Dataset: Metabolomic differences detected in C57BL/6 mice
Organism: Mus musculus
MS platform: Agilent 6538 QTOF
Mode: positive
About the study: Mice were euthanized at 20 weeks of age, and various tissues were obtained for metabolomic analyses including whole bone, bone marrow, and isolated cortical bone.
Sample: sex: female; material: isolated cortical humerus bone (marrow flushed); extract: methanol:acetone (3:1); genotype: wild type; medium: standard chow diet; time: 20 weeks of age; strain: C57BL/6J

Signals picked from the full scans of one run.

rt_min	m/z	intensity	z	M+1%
7.43	112.046	1.6e3	-	-
7.43	415.250	1.5e3	-	-
7.45	427.824	2.7e3	-	-
7.45	206.885	2.0e3	-	-
7.47	386.757	2.9e3	-	-
7.49	221.874	2.6e3	-	-
7.49	452.920	1.7e3	-	-
7.52	454.572	6.8e3	3	80
7.52	667.891	3.3e3	2	77
7.52	837.536	1.7e3	-	-
7.54	670.365	1.0e4	2	77
7.54	426.818	2.5e3	-	-
7.54	206.880	1.9e3	-	-
7.54	678.348	1.8e3	2	117
7.54	144.923	1.6e3	-	-
7.54	172.938	1.6e3	-	-
7.54	184.878	1.5e3	-	-
7.56	125.984	4.4e3	-	-
7.56	217.103	3.9e3	-	-
7.56	159.965	1.8e3	-	-
7.59	426.810	2.0e3	-	-
7.59	415.746	1.4e3	-	-
7.61	115.960	6.0e3	-	-
7.61	104.954	2.3e3	-	-
7.61	399.763	2.3e3	-	-
7.61	437.190	1.6e3	-	-
7.61	200.034	1.6e3	-	-
7.63	177.955	1.5e3	-	-
7.65	114.914	7.3e3	-	-
7.65	305.154	1.7e3	-	-
7.68	237.001	1.7e3	-	-
7.68	788.661	1.5e3	-	-
7.70	469.252	9.4e3	3	74
7.70	692.378	9.0e3	2	77
7.70	689.901	3.5e3	-	-
7.70	467.596	2.8e3	-	-
7.70	700.363	2.4e3	2	74
7.70	197.886	2.1e3	-	-
7.70	285.089	1.9e3	-	-
7.72	204.884	6.2e3	-	-
7.72	212.100	4.3e3	-	-
7.72	193.928	2.5e3	-	-
7.72	113.105	1.4e3	-	-
7.74	130.084	1.0e4	-	-
7.74	197.891	2.7e3	-	-
7.74	242.126	2.4e3	-	-
7.77	147.108	6.4e3	-	-
7.77	153.060	4.0e3	-	-
7.77	305.148	2.0e3	-	-
7.79	453.157	2.4e3	-	-
7.79	837.666	2.0e3	1	53
7.79	112.083	1.6e3	-	-
7.81	217.097	5.1e3	-	-
7.81	178.884	3.4e3	-	-
7.81	282.902	2.1e3	-	-
7.81	107.070	1.8e3	-	-
7.81	398.756	1.4e3	-	-
7.84	153.064	4.2e3	-	-
7.84	185.058	3.2e3	-	-
7.84	191.072	3.2e3	-	-
7.84	248.049	1.7e3	-	-
7.84	322.946	1.6e3	-	-
7.86	115.975	5.3e3	-	-
7.86	126.101	4.8e3	-	-
7.86	141.957	4.4e3	-	-
7.88	170.087	8.4e3	1	16
7.88	711.915	3.3e3	2	74
7.88	206.885	1.6e3	-	-
7.88	426.818	1.5e3	-	-
7.90	714.394	8.2e3	2	69
7.90	143.991	5.1e3	-	-
7.90	482.605	2.7e3	-	-
7.90	223.030	2.6e3	-	-
7.90	227.111	1.8e3	-	-
7.90	189.154	1.8e3	-	-
7.93	238.997	7.9e3	-	-
7.93	120.933	5.9e3	-	-
7.93	168.111	5.9e3	-	-
7.93	304.832	1.4e3	-	-
7.95	266.880	1.9e3	-	-
7.95	289.119	1.6e3	-	-
7.95	657.229	1.6e3	-	-
7.97	140.915	4.7e3	-	-
7.97	153.060	3.4e3	-	-
7.97	104.951	1.8e3	-	-
7.97	121.964	1.8e3	-	-
7.99	245.013	2.4e3	-	-
7.99	161.977	2.3e3	-	-
7.99	192.864	1.6e3	-	-
8.02	833.946	1.7e3	1	64
8.02	427.824	1.6e3	-	-
8.04	837.677	1.5e3	-	-
8.04	103.127	1.4e3	-	-
8.06	499.264	4.2e3	-	-
8.06	744.393	1.4e3	-	-
8.09	736.406	5.3e3	2	86
8.09	503.922	3.0e3	-	-
8.09	733.926	2.8e3	-	-
8.09	497.618	2.2e3	-	-
8.11	139.984	2.1e3	-	-
8.13	230.884	8.1e3	-	-
8.15	111.943	5.2e3	-	-
8.15	166.128	3.1e3	-	-
8.15	305.154	2.3e3	-	-
8.15	149.935	2.2e3	-	-
8.18	144.923	2.7e3	-	-
8.18	104.951	1.5e3	-	-
8.18	426.818	1.5e3	-	-
8.20	266.886	1.8e3	-	-
8.20	190.846	1.5e3	-	-
8.22	511.618	3.1e3	3	129
8.22	282.902	1.9e3	-	-
8.24	110.941	4.0e3	-	-
8.24	288.918	1.9e3	-	-
8.24	755.937	1.5e3	-	-
8.24	113.105	1.5e3	-	-
8.27	758.416	5.6e3	2	72
8.27	220.880	4.5e3	-	-
8.27	197.891	2.3e3	-	-
8.27	518.603	2.3e3	-	-
8.27	427.321	2.1e3	-	-
8.27	198.125	1.9e3	-	-
8.29	141.957	4.5e3	-	-
8.33	177.955	2.1e3	-	-
8.36	760.572	1.4e3	-	-
8.38	212.140	3.2e3	-	-
8.38	164.925	2.5e3	-	-
8.38	246.857	1.6e3	-	-
8.38	241.882	1.4e3	-	-
8.40	120.968	4.9e3	-	-
8.43	134.891	5.4e3	-	-
8.43	526.298	4.7e3	3	77
8.43	780.430	3.9e3	2	66
8.43	126.097	3.0e3	-	-
8.43	318.871	2.8e3	-	-
8.43	292.869	1.8e3	-	-
8.43	777.954	1.5e3	-	-
8.45	147.087	5.7e3	-	-
8.45	334.841	1.4e3	-	-
8.47	126.961	6.9e3	-	-
8.47	201.883	2.2e3	-	-
8.47	167.152	1.7e3	-	-
8.47	242.126	1.4e3	-	-
8.47	292.875	1.4e3	-	-
8.47	399.763	1.4e3	-	-
8.49	217.103	4.6e3	-	-
8.49	283.874	1.8e3	-	-
8.52	285.276	1.6e3	-	-
8.52	198.121	1.4e3	-	-
8.54	143.995	6.2e3	-	-
8.54	114.914	5.8e3	-	-
8.54	115.975	5.7e3	-	-
8.54	295.147	1.6e3	-	-
8.54	272.873	1.4e3	-	-
8.56	159.965	2.0e3	-	-
8.56	112.046	1.9e3	-	-
8.56	254.866	1.7e3	-	-
8.56	151.126	1.5e3	-	-
8.56	186.898	1.4e3	-	-
8.58	113.961	1.1e4	-	-
8.58	126.965	6.5e3	-	-
8.58	547.954	3.0e3	3	66
8.58	802.443	2.2e3	2	96
8.58	232.886	1.9e3	-	-
8.58	161.106	1.8e3	-	-
8.61	111.940	5.4e3	-	-
8.61	540.975	4.8e3	3	74
8.61	288.918	2.2e3	-	-
8.61	226.948	1.5e3	-	-
8.63	115.960	4.7e3	-	-
8.63	153.060	1.7e3	-	-
8.63	158.946	1.4e3	-	-
8.65	141.953	4.9e3	-	-
8.65	215.119	1.9e3	-	-
8.65	437.190	1.4e3	-	-
8.65	172.856	1.4e3	-	-
8.68	197.886	1.9e3	-	-
8.70	120.964	5.9e3	-	-
8.72	139.100	3.0e3	-	-
8.72	198.125	1.7e3	-	-
8.72	792.543	1.4e3	-	-
8.74	126.097	1.9e3	-	-
8.74	305.154	1.8e3	-	-
8.74	324.886	1.6e3	-	-
8.74	437.183	1.5e3	-	-
8.74	415.754	1.4e3	-	-
8.77	557.299	1.0e4	3	91
8.77	123.962	5.5e3	-	-
8.77	555.650	4.6e3	3	71
8.77	154.899	1.4e3	-	-
8.79	112.954	6.6e3	-	-
8.79	236.851	3.1e3	-	-
8.79	558.301	1.8e3	-	-
8.79	234.902	1.7e3	-	-
8.79	453.157	1.5e3	-	-
8.81	193.928	3.6e3	-	-
8.81	197.891	1.7e3	-	-
8.81	121.964	1.6e3	-	-
8.86	162.916	5.2e3	-	-
8.86	212.100	3.1e3	-	-
